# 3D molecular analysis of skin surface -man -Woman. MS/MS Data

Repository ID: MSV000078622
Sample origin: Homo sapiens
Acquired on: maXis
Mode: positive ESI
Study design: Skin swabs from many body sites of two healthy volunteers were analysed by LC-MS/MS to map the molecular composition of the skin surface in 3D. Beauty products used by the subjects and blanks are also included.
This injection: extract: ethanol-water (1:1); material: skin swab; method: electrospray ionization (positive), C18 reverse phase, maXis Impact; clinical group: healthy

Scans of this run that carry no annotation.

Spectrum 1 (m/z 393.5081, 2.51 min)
<peaks>
91.055  62
149.021  55
182.895  55
228.943  62
236.989  63
265.125  75
320.980  100
326.087  62
352.201  55
387.427  65
</peaks>

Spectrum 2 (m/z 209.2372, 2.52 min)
<peaks>
115.000  100
129.990  53
149.970  68
151.096  68
177.050  55
189.053  88
</peaks>

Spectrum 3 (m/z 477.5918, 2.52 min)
<peaks>
141.011  86
227.098  80
239.868  94
250.966  90
265.138  80
279.913  100
282.946  84
384.044  92
405.245  100
475.083  86
</peaks>

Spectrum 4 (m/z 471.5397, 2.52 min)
<peaks>
116.072  58
193.041  77
356.215  65
359.104  48
366.955  70
372.237  47
423.104  48
451.215  54
455.254  100
456.249  62
</peaks>

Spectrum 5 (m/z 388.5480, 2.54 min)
<peaks>
133.084  18
178.118  14
207.137  20
221.139  15
265.167  14
353.209  12
370.986  11
371.230  100
372.227  17
386.230  13
</peaks>

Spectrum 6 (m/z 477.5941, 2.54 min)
<peaks>
123.045  78
178.113  73
276.988  67
313.077  69
327.176  78
350.001  95
387.024  100
433.313  95
459.289  76
466.260  95
</peaks>

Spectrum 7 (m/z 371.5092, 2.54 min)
<peaks>
133.085  100
177.111  54
221.138  59
222.143  61
243.132  59
277.064  54
278.045  75
304.047  65
310.306  54
331.139  58
</peaks>

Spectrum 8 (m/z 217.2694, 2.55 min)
<peaks>
125.037  61
126.060  61
164.212  78
165.021  100
174.994  85
198.020  59
200.100  27
214.931  71
215.133  75
</peaks>

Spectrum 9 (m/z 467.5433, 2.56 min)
<peaks>
126.948  68
203.006  100
273.769  68
301.105  49
315.949  66
355.111  59
374.107  80
409.163  76
434.145  61
465.195  56
</peaks>

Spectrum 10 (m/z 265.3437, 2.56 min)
<peaks>
117.074  98
175.146  77
181.083  79
201.134  80
205.024  93
223.024  86
227.074  98
229.117  93
247.132  86
252.942  100
</peaks>

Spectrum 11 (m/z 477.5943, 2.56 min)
<peaks>
78.040  98
136.077  100
150.043  85
237.160  91
243.877  87
261.145  82
270.951  98
297.097  89
299.323  98
434.091  87
</peaks>

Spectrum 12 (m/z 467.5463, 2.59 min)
<peaks>
139.047  51
204.070  51
242.038  50
300.101  62
339.204  72
360.020  100
373.119  66
389.940  66
409.992  51
449.403  61
</peaks>

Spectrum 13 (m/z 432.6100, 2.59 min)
<peaks>
132.108  34
133.086  30
225.078  25
265.170  30
267.172  28
296.065  26
315.789  34
326.003  38
386.651  30
415.249  100
</peaks>

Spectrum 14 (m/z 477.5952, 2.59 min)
<peaks>
115.040  85
227.121  92
233.088  85
241.070  96
315.132  77
359.412  100
385.228  92
398.138  81
415.144  94
458.120  77
</peaks>

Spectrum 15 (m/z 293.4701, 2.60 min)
<peaks>
108.927  29
129.057  31
142.123  43
152.107  31
160.134  100
161.139  31
179.142  36
185.037  36
210.065  37
235.057  64
</peaks>

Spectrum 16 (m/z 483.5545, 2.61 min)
<peaks>
137.063  77
159.012  74
195.069  74
270.817  92
371.058  100
387.085  80
401.237  82
420.075  88
480.936  89
481.237  91
</peaks>

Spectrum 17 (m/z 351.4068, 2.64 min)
<peaks>
129.890  62
150.045  100
158.999  87
213.062  67
218.189  78
227.205  72
278.170  90
287.171  73
297.144  68
349.204  85
</peaks>

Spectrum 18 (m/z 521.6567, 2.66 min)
<peaks>
202.006  75
203.905  78
237.954  73
251.075  95
264.978  100
311.185  81
325.145  90
337.102  76
377.211  75
465.413  86
</peaks>

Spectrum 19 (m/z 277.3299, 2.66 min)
<peaks>
81.044  89
114.885  88
159.137  84
166.089  84
171.123  100
188.984  86
189.014  84
202.108  96
232.110  91
257.253  89
</peaks>

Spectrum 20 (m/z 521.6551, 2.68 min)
<peaks>
211.102  100
222.923  34
267.163  34
300.036  41
341.004  43
350.824  40
378.171  35
386.159  36
486.775  44
492.727  38
</peaks>

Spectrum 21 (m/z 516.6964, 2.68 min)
<peaks>
174.804  38
265.164  32
329.100  31
336.949  30
398.953  30
405.068  34
418.028  32
425.492  40
499.278  100
500.287  62
</peaks>

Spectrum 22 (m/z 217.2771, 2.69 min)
<peaks>
119.081  73
147.155  75
153.056  61
154.989  71
159.065  75
162.922  75
181.126  100
199.018  68
215.089  59
215.165  89
</peaks>

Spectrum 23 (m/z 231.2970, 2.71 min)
<peaks>
111.043  74
113.966  74
151.039  98
154.106  100
154.133  79
157.084  86
161.053  81
177.024  75
188.925  93
213.110  70
</peaks>

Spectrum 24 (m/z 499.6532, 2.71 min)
<peaks>
177.116  70
198.124  62
211.070  59
305.160  90
346.134  66
437.107  59
437.228  59
469.122  75
491.188  60
497.247  100
</peaks>

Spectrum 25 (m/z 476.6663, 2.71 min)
<peaks>
133.090  32
165.021  23
169.071  25
177.115  34
280.096  22
297.156  21
309.194  27
425.263  21
459.280  100
460.277  53
</peaks>

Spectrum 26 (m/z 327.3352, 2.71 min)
<peaks>
123.045  36
169.079  41
175.033  100
285.278  58
286.288  65
303.101  33
304.325  43
309.084  40
309.179  41
325.156  38
</peaks>

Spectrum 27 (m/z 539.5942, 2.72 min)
<peaks>
225.088  70
377.104  78
384.001  78
448.827  90
460.723  67
480.493  91
480.990  75
482.991  70
498.495  73
537.230  100
</peaks>

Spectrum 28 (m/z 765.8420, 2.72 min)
<peaks>
141.101  72
194.093  77
284.065  75
327.057  75
345.076  77
362.884  77
545.110  100
602.314  70
611.012  75
762.025  84
</peaks>

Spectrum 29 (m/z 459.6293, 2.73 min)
<peaks>
133.086  93
177.113  100
239.163  43
266.176  59
357.128  52
397.109  53
399.245  42
425.087  46
429.199  46
439.052  56
</peaks>

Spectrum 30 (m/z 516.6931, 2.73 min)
<peaks>
102.069  27
168.074  23
199.094  32
263.857  19
265.113  23
327.036  19
407.404  23
472.135  21
499.274  100
500.275  63
</peaks>
